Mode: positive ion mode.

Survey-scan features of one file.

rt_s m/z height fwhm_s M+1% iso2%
1012 339.353 1.3e1 5 - -
1013 608.616 4.4e1 7 - -
1013 524.529 2.8e1 9 - -
1013 647.620 2.4e1 3 - -
1013 250.186 1.6e1 6 - -
1013 514.524 1.2e1 4 - -
1013 301.148 1.1e1 5 - -
1013 604.583 2.8e1 3 - -
1013 217.106 2.2e1 4 - -
1013 443.336 2.2e1 5 - -
1013 569.596 1.8e1 8 - -
1013 610.226 7.1e0 5 - -
1014 588.532 3.1e1 5 - -
1014 522.504 2.6e1 9 - -
1014 595.606 2.5e1 8 - -
1014 581.580 2.1e1 5 - -
1014 158.963 1.3e1 6 - -
1014 659.626 1.9e1 4 - -
1014 124.091 1.1e1 6 - -
1014 105.960 1.1e1 3 - -
1015 632.617 3.7e1 4 - -
1015 610.630 3.6e1 13 - -
1015 619.443 1.5e1 4 - -
1015 274.175 1.3e1 5 - -
1015 112.021 1.2e1 3 - -
1015 182.195 4.5e1 11 - -
1015 596.612 3.9e1 6 - -
1015 704.685 2.5e1 5 - -
1015 535.489 2.2e1 5 - -
1015 573.498 1.9e1 4 - -
1015 509.478 1.5e1 4 - -
1015 689.678 1.3e1 4 - -
1015 719.684 7.3e0 4 - -
1016 646.635 3.4e1 6 - -
1016 660.638 3.1e1 3 68 -
1016 537.512 2.4e1 3 - -
1016 587.514 1.8e1 4 - -
1016 568.581 4.4e1 7 - -
1016 414.270 2.0e1 6 - -
1016 480.450 1.3e1 3 - -
1016 544.474 7.1e0 7 - -
1017 536.525 3.4e1 8 - -
1017 662.657 2.8e1 4 - -
1017 666.689 1.7e1 3 - -
1017 720.717 1.3e1 5 - -
1017 742.750 8.1e0 3 - -
1017 436.391 6.1e0 3 - -
1017 595.597 2.4e1 3 - -
1017 658.631 2.3e1 6 - -
1018 618.598 3.9e1 15 - -
1018 646.627 3.2e1 7 - -
1018 623.639 2.2e1 6 - -
1018 579.557 2.1e1 3 - -
1018 526.418 1.4e1 8 - -
1018 571.499 1.3e1 4 - -
1018 610.620 2.7e1 4 - -
1018 464.421 1.5e1 3 - -
1018 655.591 1.2e1 5 - -
1019 149.031 1.8e1 7 - -
1019 647.604 1.7e1 3 - -
1019 583.604 1.7e1 4 - -
1019 105.960 8.1e0 4 - -
1020 360.329 3.8e1 4 - -
1020 391.295 3.6e1 5 - -
1020 146.983 3.4e1 10 - -
1020 697.662 2.9e1 3 - -
1020 399.319 2.7e1 6 - -
1020 553.558 1.8e1 5 - -
1020 744.724 1.5e1 10 - -
1020 226.183 3.9e1 5 - -
1020 211.173 3.2e1 2 - -
1020 443.332 1.8e1 3 - -
1020 376.326 1.7e1 3 - -
1020 720.732 1.4e1 3 - -
1020 339.729 1.4e1 4 - -
1020 527.429 8.2e0 4 - -
1021 441.302 8.8e0 5 - -
1021 136.020 1.3e1 4 - -
1022 621.614 3.8e1 8 - -
1022 537.521 2.5e1 3 - -
1022 565.543 2.4e1 4 - -
1022 570.606 2.0e1 5 - -
1022 584.580 1.9e1 4 - -
1022 716.717 1.5e1 4 - -
1022 141.960 1.3e1 5 - -
1022 492.457 9.1e0 3 - -
1022 501.423 7.2e0 4 - -
1022 112.020 7.1e0 3 - -
1023 182.194 3.8e1 6 - -
1023 619.591 3.0e1 7 - -
1023 680.686 2.8e1 9 - -
1023 494.470 1.9e1 6 - -
1023 712.673 1.5e1 4 - -
1023 584.476 1.2e1 3 - -
1023 524.510 3.6e1 4 - -
1023 171.152 1.1e1 4 - -
1024 536.516 4.2e1 25 - -
1024 616.587 3.9e1 4 - -
1024 652.658 3.1e1 3 - -
1024 595.598 3.0e1 5 - -
